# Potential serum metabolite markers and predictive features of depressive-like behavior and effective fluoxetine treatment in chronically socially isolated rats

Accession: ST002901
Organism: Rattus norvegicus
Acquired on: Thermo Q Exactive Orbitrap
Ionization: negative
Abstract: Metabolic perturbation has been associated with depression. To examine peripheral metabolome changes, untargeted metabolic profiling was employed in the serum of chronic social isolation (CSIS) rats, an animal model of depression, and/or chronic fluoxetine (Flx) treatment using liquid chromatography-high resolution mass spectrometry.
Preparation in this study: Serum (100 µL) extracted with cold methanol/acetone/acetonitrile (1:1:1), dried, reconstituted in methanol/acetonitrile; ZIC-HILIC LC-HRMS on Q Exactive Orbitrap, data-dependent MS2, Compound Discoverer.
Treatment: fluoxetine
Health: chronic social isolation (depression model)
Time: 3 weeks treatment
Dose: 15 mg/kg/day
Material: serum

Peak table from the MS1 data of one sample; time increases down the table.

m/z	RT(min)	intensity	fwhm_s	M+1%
165.907	13.98	1.5e4	20	-
425.963	13.98	1.2e4	13	-
188.921	13.98	1.2e4	46	-
115.922	13.98	9.1e3	72	-
160.023	13.98	7.4e3	46	-
201.039	14.04	5.6e5	26	8
438.076	14.04	3.8e4	20	-
294.069	14.04	1.7e4	16	-
506.062	14.04	1.5e4	20	-
129.032	14.04	1.3e4	63	-
123.948	14.04	1.3e4	191	-
188.057	14.04	9.7e3	49	-
224.068	14.04	9.4e3	33	-
89.035	14.09	4.9e4	23	-
124.009	14.09	4.0e4	46	-
138.861	14.09	2.3e4	132	-
238.950	14.09	1.7e4	96	-
232.094	14.09	1.6e4	20	-
166.052	14.09	1.3e4	82	-
165.031	14.09	9.9e3	46	-
661.306	14.14	1.9e4	20	72
152.003	14.14	1.3e4	20	-
191.929	14.14	1.2e4	144	-
256.937	14.14	9.2e3	118	-
132.869	14.20	4.9e5	39	-
134.866	14.20	3.2e5	125	-
136.864	14.20	1.5e5	125	-
146.984	14.20	5.4e4	105	-
262.989	14.20	1.2e4	23	-
118.060	14.20	9.5e3	46	-
127.005	14.20	9.2e3	23	-
145.099	14.20	7.4e3	17	-
61.988	14.25	4.9e5	16	-
174.003	14.25	3.9e5	105	-
237.055	14.25	6.9e4	13	-
86.025	14.25	1.6e4	200	-
360.974	14.25	1.0e4	30	-
89.047	14.31	7.8e4	30	-
144.960	14.31	3.4e4	201	-
711.830	14.31	2.9e4	20	71
